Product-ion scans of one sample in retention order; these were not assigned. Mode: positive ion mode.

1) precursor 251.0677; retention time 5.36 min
106.065	1
119.081	1
120.045	1
124.988	2
137.060	1
145.106	2
157.105	1
163.036	1
178.041	2
181.084	2
187.027	1
194.090	1
195.068	1
223.147	1
227.079	2
228.090	2
232.044	1
237.091	1
239.124	2
240.069	1
251.068	100

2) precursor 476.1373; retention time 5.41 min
175.038	4
229.085	24
230.089	4
248.058	4
251.068	100
252.071	8
257.064	7
266.069	7
269.078	16
365.107	4
371.103	15

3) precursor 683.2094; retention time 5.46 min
425.084	28
426.090	5
440.107	15
455.131	100
456.136	25
457.137	4

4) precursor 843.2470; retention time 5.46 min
411.105	16
412.109	4
425.084	26
426.084	4
440.108	11
441.114	3
455.131	100
456.134	28
457.138	4

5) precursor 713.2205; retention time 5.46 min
425.083	26
426.089	4
440.107	17
441.108	3
455.131	100
456.137	29
457.136	6

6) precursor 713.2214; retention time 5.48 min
425.085	23
426.089	5
440.105	13
455.132	100
456.135	27
457.137	4

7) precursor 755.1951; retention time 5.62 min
333.204	12
359.115	3
365.064	29
366.067	9
379.243	33
380.086	11
380.249	7
381.093	57
382.102	9
389.087	4
395.110	100
396.110	20
397.089	9
397.115	9
398.091	4
419.137	11
441.124	5
753.460	3
753.501	4

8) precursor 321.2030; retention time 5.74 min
159.112	2
201.161	3
219.172	3
220.177	3
229.047	1
242.147	2
259.097	5
281.078	43
282.083	5
296.081	1
299.089	6
305.085	2
321.204	100

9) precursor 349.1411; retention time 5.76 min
88.950	4
93.066	5
97.102	7
101.059	8
124.034	4
137.057	8
176.038	4
183.035	5
191.037	4
207.027	4
214.046	4
227.060	4
238.183	5
251.092	7
259.108	9
273.147	5
278.177	4
279.235	5
281.152	6
299.043	4
301.140	5
304.046	4
305.142	4
326.072	4
332.149	5
347.152	5
347.200	6
349.142	100

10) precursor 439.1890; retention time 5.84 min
111.081	5
120.918	5
131.000	19
147.029	8
156.034	15
165.018	29
170.997	5
191.028	11
203.074	5
219.021	6
221.083	9
222.090	10
228.053	6
229.082	5
241.033	9
263.062	5
291.040	5
358.165	40
358.665	18
367.123	16
369.131	7
395.172	6
411.062	10
412.070	6
421.189	5
423.175	18
426.088	5
439.188	100

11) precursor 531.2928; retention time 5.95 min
135.077	3
138.054	2
147.066	2
177.058	2
220.982	2
228.232	2
231.142	2
259.099	5
267.120	2
270.981	2
299.207	2
321.662	2
359.073	3
367.244	22
368.246	2
373.088	2
382.269	2
389.113	2
413.002	2
420.049	2
445.077	2
457.253	2
461.131	2
462.026	2
481.103	3
489.047	2
505.132	2
531.291	100

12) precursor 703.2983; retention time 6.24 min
441.115	16
442.121	17
443.125	9
469.146	7
470.160	4
482.157	4
483.165	17
484.167	5
496.171	4
497.181	31
498.185	13
499.184	9
537.300	8
538.305	6
556.188	4
557.195	4
630.233	6
657.260	14
658.263	16
659.263	9
660.256	4
685.291	9
686.290	5
687.302	4
699.356	33
700.359	70
701.366	21
703.298	100

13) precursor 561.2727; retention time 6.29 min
81.070	3
95.087	5
109.025	3
132.994	4
261.222	8
335.261	4
365.226	18
366.231	3
559.288	100
561.274	44

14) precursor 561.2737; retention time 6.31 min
365.232	22
366.238	6
559.289	100
561.273	28

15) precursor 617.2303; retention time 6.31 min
145.102	3
180.945	5
181.121	3
181.953	3
182.997	9
185.010	3
187.094	3
224.950	3
228.944	3
246.960	4
259.104	3
264.966	11
282.981	8
300.991	14
317.180	17
335.194	6
338.727	3
357.017	4
359.165	3
359.219	5
361.239	4
375.029	5
389.228	4
557.217	5
614.380	5
614.878	3
615.310	4
617.231	100

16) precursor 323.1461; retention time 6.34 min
81.070	3
91.040	2
119.084	2
121.098	2
131.083	1
139.059	2
165.068	2
182.079	2
189.125	2
213.057	2
215.026	2
217.023	2
217.046	2
217.194	2
229.040	2
239.067	4
241.049	4
255.063	4
259.095	2
271.086	2
281.080	19
282.079	4
283.090	2
290.087	2
297.103	4
299.091	5
305.248	2
323.147	100

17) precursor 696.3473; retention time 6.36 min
85.027	4
91.038	4
95.085	4
119.084	5
123.117	12
163.059	4
219.019	4
243.212	5
261.224	32
262.224	12
277.136	13
293.057	6
321.053	5
335.256	4
347.093	6
353.269	61
354.274	7
358.167	15
358.666	13
369.263	4
437.193	49
438.195	10
439.210	4
441.113	8
537.302	100
538.304	22
539.312	4
696.344	39

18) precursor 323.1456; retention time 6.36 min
79.055	2
107.084	2
147.114	2
155.082	2
160.119	2
213.050	1
217.046	1
229.050	2
233.193	1
235.119	2
239.066	2
241.084	1
253.046	1
253.091	3
255.067	3
269.116	2
271.098	2
281.077	28
282.052	2
282.086	3
285.118	2
290.106	2
291.198	3
297.110	5
299.089	4
321.140	2
321.244	1
323.146	100

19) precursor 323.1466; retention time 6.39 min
145.103	2
153.066	2
155.089	2
169.046	2
198.066	2
202.168	1
205.056	3
211.075	2
213.054	4
225.979	2
237.047	2
239.069	3
241.048	3
244.074	3
255.074	2
259.095	1
271.094	5
281.081	16
282.082	4
291.195	3
297.115	6
299.086	5
300.080	1
301.671	2
303.068	1
321.199	2
321.235	2
323.147	100

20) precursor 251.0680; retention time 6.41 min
81.072	15
93.070	7
107.073	13
149.129	8
159.082	11
172.076	12
187.036	10
189.163	14
193.128	11
195.063	19
195.087	16
207.132	16
211.105	9
215.834	25
220.865	7
222.072	14
229.082	8
233.209	9
235.130	16
243.103	16
251.069	100

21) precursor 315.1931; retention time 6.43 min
121.098	13
135.085	14
139.113	11
149.083	12
163.074	21
175.038	13
185.123	12
186.059	14
187.067	12
203.056	13
213.054	11
217.087	11
225.045	16
226.261	14
229.036	11
241.139	22
243.054	11
247.067	12
257.081	19
269.136	21
274.094	11
277.005	13
284.125	11
300.061	16
313.105	11
313.149	27
313.234	94
315.195	100

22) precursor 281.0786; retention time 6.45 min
84.959	19
84.993	6
103.055	9
107.047	8
107.086	9
109.109	8
111.115	7
135.079	17
139.004	11
157.020	9
170.898	11
180.095	6
189.050	12
202.040	14
203.101	8
219.132	27
220.104	7
221.149	11
223.133	8
237.163	9
239.068	9
245.063	10
249.083	12
255.094	8
276.073	13
277.023	6
279.162	21
281.080	100

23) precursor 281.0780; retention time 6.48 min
83.012	8
84.957	8
93.060	8
121.099	22
125.063	6
147.102	5
184.076	6
185.099	6
197.155	10
207.117	7
217.025	9
219.136	15
220.140	6
223.135	5
231.958	6
239.094	7
239.128	8
250.050	10
259.062	7
259.120	6
260.874	5
265.188	6
267.021	10
270.007	5
279.159	26
281.080	100

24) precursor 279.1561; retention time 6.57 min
94.069	2
105.042	2
115.079	3
121.101	2
123.037	2
133.065	2
137.126	3
165.020	2
170.857	2
185.061	3
186.928	3
192.071	2
196.009	3
200.978	2
209.151	2
220.107	2
221.079	2
221.114	3
225.170	2
225.187	2
242.194	2
245.120	3
263.057	2
269.097	3
269.121	3
277.091	3
277.217	3
279.157	100

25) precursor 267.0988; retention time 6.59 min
82.981	7
118.897	5
129.070	12
131.046	5
133.105	6
134.053	4
135.078	14
136.063	12
145.104	4
157.103	5
163.075	6
166.172	11
167.106	8
179.106	7
202.046	5
209.115	5
249.246	6
255.083	7
267.096	100

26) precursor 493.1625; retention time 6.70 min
165.091	1
166.092	2
189.054	1
231.042	1
251.068	6
252.068	2
259.097	1
265.083	19
266.086	4
269.207	6
270.212	1
284.058	1
285.057	1
295.155	2
306.281	2
311.064	1
340.040	1
340.117	2
343.107	2
385.141	1
395.112	1
441.204	1
444.303	1
489.334	1
490.340	8
491.187	2
491.349	2
493.163	100

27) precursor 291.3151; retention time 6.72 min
81.085	4
85.119	60
86.085	5
89.080	100
99.136	22
109.124	5
127.830	7
131.116	7
133.113	13
135.168	4
147.110	5
151.128	75
184.169	6
218.123	6
238.116	5
249.125	5
249.199	10
251.121	35
268.200	5
269.138	9
270.179	4
273.244	23
277.234	4
279.133	5
279.169	4
280.235	5
283.128	5
291.318	20

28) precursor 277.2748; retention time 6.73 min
79.070	18
81.086	8
83.102	4
91.073	6
93.089	34
94.093	3
95.105	10
97.120	6
105.092	7
107.108	20
109.124	10
119.110	7
121.126	38
122.130	3
123.142	3
133.129	10
135.145	41
136.150	4
147.147	6
149.164	18
159.151	3
161.167	4
163.183	5
221.165	3
221.201	4
235.219	5
259.259	4
277.276	100

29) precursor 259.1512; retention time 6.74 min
161.093	1
173.099	2
177.092	1
187.079	1
189.092	6
199.116	2
201.096	5
202.070	1
202.101	1
202.128	1
203.075	2
203.111	1
205.091	6
213.099	4
216.089	1
216.125	1
217.095	8
226.109	3
227.118	9
228.120	2
229.097	26
230.103	2
231.112	2
241.136	1
243.117	1
243.151	1
244.123	5
259.152	100

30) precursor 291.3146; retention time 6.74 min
83.100	9
85.118	50
89.078	74
95.070	5
99.137	15
107.091	9
131.113	7
132.116	9
133.113	17
135.111	6
135.142	8
151.086	8
151.128	100
152.128	8
155.120	5
171.151	7
213.094	7
241.198	6
251.124	27
252.131	6
260.158	6
269.138	8
269.161	6
274.120	5
277.239	8
280.706	7
289.154	5
291.317	29

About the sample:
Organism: Citrus sinensis
Instrument: maXis 4G
Preparation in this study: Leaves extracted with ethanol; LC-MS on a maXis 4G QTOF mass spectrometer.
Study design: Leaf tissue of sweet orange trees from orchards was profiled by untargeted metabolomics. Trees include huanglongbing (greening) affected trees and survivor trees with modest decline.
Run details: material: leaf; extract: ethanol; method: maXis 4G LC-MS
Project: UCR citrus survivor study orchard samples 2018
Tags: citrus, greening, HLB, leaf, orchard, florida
